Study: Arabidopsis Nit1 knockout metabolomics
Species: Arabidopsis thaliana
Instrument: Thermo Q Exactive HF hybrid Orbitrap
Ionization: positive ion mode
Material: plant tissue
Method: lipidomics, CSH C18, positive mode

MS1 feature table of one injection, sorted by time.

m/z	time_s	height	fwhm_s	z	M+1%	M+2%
599.504	303	3.0e6	4	1	47	-
754.538	303	1.5e6	4	1	68	-
924.520	303	1.4e6	3	-	-	-
232.120	303	1.3e6	8	-	-	-
720.555	303	1.3e6	4	1	46	-
784.993	303	1.0e6	3	-	-	-
753.554	303	1.0e6	3	-	-	-
795.577	303	9.6e5	2	2	73	-
814.560	303	9.3e5	3	-	-	-
214.100	303	9.1e5	5	-	-	-
825.748	303	9.0e5	2	-	-	-
779.567	303	8.3e5	4	-	-	-
783.574	303	8.0e5	5	-	-	-
688.492	303	7.1e5	2	-	-	-
791.506	303	6.9e5	3	-	-	-
199.401	303	5.1e5	3	-	-	-
199.145	304	1.6e6	4	-	-	-
366.264	304	1.2e6	6	-	-	-
199.151	304	9.8e5	4	-	-	-
199.396	304	7.3e5	4	-	-	-
156.113	304	8.1e5	6	-	-	-
840.613	304	4.9e5	2	-	-	-
247.167	305	5.1e5	4	-	-	-
909.539	305	3.3e6	4	1	77	-
792.576	305	2.9e6	3	1	40	16
324.217	305	2.8e6	5	1	22	-
603.535	305	2.1e6	3	1	51	-
615.246	305	1.7e6	2	1	27	-
965.619	305	1.4e6	4	1	67	17
903.564	305	1.4e6	3	1	75	37
760.202	305	1.1e6	4	1	66	57
436.342	305	8.4e5	4	-	-	-
907.521	305	8.2e5	3	1	60	-
714.508	305	8.0e5	3	-	-	-
778.543	305	5.4e5	5	-	-	-
841.615	305	4.9e5	3	-	-	-
905.507	305	4.9e5	2	-	-	-
597.236	305	4.5e5	3	-	-	-
912.541	305	4.4e5	3	-	-	-
301.141	305	1.0e6	2	-	-	-
906.510	305	4.7e5	2	-	-	-
824.626	306	2.2e6	4	1	50	-
236.168	306	1.5e6	6	-	-	-
187.062	306	6.4e5	5	-	-	-
258.098	306	5.3e5	6	-	-	-
756.554	306	1.3e6	9	-	-	-
817.523	306	1.1e6	3	1	53	-
395.368	306	6.3e5	4	-	-	-
823.605	306	6.3e5	4	-	-	-
188.055	306	5.2e5	3	-	-	-
209.081	306	4.7e5	4	-	-	-
478.390	306	4.6e5	3	-	-	-
187.058	306	4.4e5	3	-	-	-
738.505	307	4.1e6	4	1	48	-
872.639	307	1.7e6	3	1	59	-
586.438	307	9.6e5	3	1	37	-
924.271	307	1.3e6	3	1	73	66
202.647	308	7.3e5	4	-	-	-
803.630	308	7.5e5	3	1	66	-
179.378	308	3.9e6	4	-	-	-
179.383	308	2.4e6	4	-	-	-
179.629	308	9.4e5	4	-	-	-
716.875	308	8.6e5	3	-	-	-
717.621	308	8.4e5	3	-	-	-
179.634	308	5.7e5	3	-	-	-
732.554	309	4.3e6	4	1	38	7
554.515	309	2.3e6	3	1	35	-
716.174	309	6.7e5	2	-	-	-
141.001	309	4.1e6	43	-	-	-
196.394	310	4.7e6	3	-	-	-
923.518	310	3.7e6	4	1	76	40
196.400	310	3.1e6	3	-	-	-
184.074	310	1.6e6	2	-	-	-
413.802	310	8.4e5	5	2	71	-
895.522	310	8.2e5	2	1	67	-
784.181	310	7.7e5	3	-	-	-
462.395	310	7.6e5	3	-	-	-
922.642	310	7.3e5	2	-	-	-
840.587	310	3.7e6	4	1	50	-
806.568	310	3.6e6	3	1	48	-
619.530	310	3.0e6	4	1	43	-
341.306	311	6.1e5	4	-	-	-
160.023	312	5.3e5	3	-	-	-
556.531	312	2.1e6	3	1	36	-
764.524	312	1.3e6	3	1	52	-
756.554	312	1.0e6	4	-	-	-
601.519	312	8.0e5	3	1	41	-
894.622	312	7.4e5	3	1	52	-
335.259	312	7.2e5	4	-	-	-
165.091	312	5.7e5	2	-	-	-
814.560	313	4.4e6	4	1	44	15
827.565	313	2.3e6	2	1	51	-
986.680	313	1.1e6	3	1	66	-
580.494	313	1.0e6	2	1	36	-
801.549	313	8.8e5	2	-	-	-
185.631	313	7.2e5	3	-	-	-
892.651	313	5.3e5	2	-	-	-
842.591	313	4.9e5	3	-	-	-
478.390	313	4.7e5	4	-	-	-
643.531	313	6.7e5	4	-	-	-
991.636	313	6.6e5	3	1	57	-
767.564	314	4.3e6	5	-	-	-
886.557	314	2.9e6	7	-	-	-
551.426	314	6.0e5	4	-	-	-
836.638	314	1.1e6	3	1	55	-
214.102	315	1.0e6	9	-	-	-
475.379	315	6.7e5	4	1	43	-
906.517	316	4.7e6	4	-	-	-
1009.647	316	5.0e5	4	-	-	-
994.629	317	1.5e6	3	1	73	54
885.554	317	4.4e6	7	-	-	-
749.534	317	3.4e6	6	1	52	-
226.877	317	2.8e6	6	2	38	-
227.127	317	2.0e6	6	2	19	-
226.884	317	1.8e6	5	2	37	-
227.134	317	1.4e6	5	-	-	-
765.618	317	1.0e6	6	1	66	-
747.610	317	6.9e5	6	-	-	-
965.615	317	6.4e5	2	-	-	-
921.503	317	6.4e5	3	-	-	-
922.505	317	6.1e5	3	1	27	-
762.592	317	4.7e5	2	-	-	-
953.618	317	4.4e6	2	1	55	25
948.663	317	3.3e6	3	1	52	15
826.597	317	1.4e6	3	1	57	-
800.655	317	1.0e6	5	1	67	25
193.143	317	7.2e5	3	-	-	-
691.510	317	6.6e5	5	-	-	-
792.563	317	6.5e5	9	1	81	-
688.491	317	4.9e5	2	-	-	-
814.560	318	1.2e6	4	-	-	-
794.567	318	1.2e6	3	1	39	-
187.062	318	8.8e5	11	-	-	-
673.481	318	4.7e5	3	-	-	-
484.452	318	4.3e6	3	1	38	-
575.504	318	6.1e5	3	1	41	-
585.450	318	5.9e5	3	-	-	-
188.055	318	5.0e5	10	-	-	-
695.464	318	4.7e5	2	-	-	-
606.510	319	4.4e6	5	1	42	11
580.494	319	3.4e6	3	1	36	4
812.618	319	3.4e6	3	1	56	21
704.523	319	2.9e6	3	1	47	12
680.599	319	2.3e6	4	1	42	-
690.509	319	1.4e6	5	-	-	-
953.532	319	1.3e6	3	1	71	37
714.507	319	5.8e5	5	-	-	-
866.590	319	5.2e5	4	1	31	-
748.612	319	4.8e5	5	-	-	-
715.510	319	4.5e5	3	-	-	-
905.580	319	2.8e6	3	1	61	-
758.570	319	2.5e6	5	1	44	-
887.567	319	1.9e6	5	1	61	20
185.631	319	1.6e6	3	-	-	-
746.575	319	1.6e6	4	1	39	-
888.630	319	1.3e6	3	1	46	-
185.637	319	1.0e6	3	-	-	-
601.519	319	8.7e5	2	1	58	-
206.090	319	8.2e5	17	-	-	-
185.882	319	7.1e5	3	-	-	-
820.582	319	6.5e5	3	-	-	-
769.490	319	6.3e5	5	1	44	-
185.887	319	4.6e5	3	-	-	-
756.554	319	2.1e6	4	1	46	-
187.058	319	4.8e5	15	-	-	-
217.089	320	1.1e6	61	-	-	-
611.465	320	7.9e5	5	1	50	-
242.121	320	6.2e5	12	-	-	-
751.533	320	1.9e6	3	-	-	-
903.565	320	6.5e5	6	-	-	-
583.416	320	5.8e5	6	1	52	-
789.550	321	4.9e6	3	1	47	18
786.601	321	4.0e6	3	1	54	14
324.217	321	3.7e6	10	1	22	-
812.581	321	1.3e6	3	1	38	-
436.343	321	7.7e5	9	-	-	-
786.505	321	7.1e5	3	1	45	-
605.551	321	5.4e5	2	1	43	-
933.575	321	5.0e5	3	1	49	-
605.515	321	4.8e5	2	-	-	-
406.794	321	1.4e6	3	2	49	-
214.080	321	1.3e6	8	-	-	-
445.368	321	1.2e6	5	1	31	-
159.031	322	8.4e5	13	-	-	-
214.106	322	5.7e5	15	-	-	-
301.141	322	2.0e6	8	1	20	-
413.267	322	5.2e5	7	-	-	-
484.452	323	3.3e6	3	1	39	-
551.504	323	1.1e6	3	1	38	-
752.539	323	9.5e5	3	1	25	-
423.399	323	5.3e5	4	1	29	-
512.484	323	4.7e5	3	1	43	-
815.566	324	1.9e6	3	1	44	17
740.549	324	5.1e5	3	1	60	-
171.149	324	4.7e5	15	-	-	-
611.556	324	3.2e6	4	1	47	14
522.598	324	2.8e6	3	1	37	11
810.609	324	2.2e6	3	1	47	-
629.567	324	2.2e6	3	1	55	13
236.168	324	1.8e6	15	-	-	-
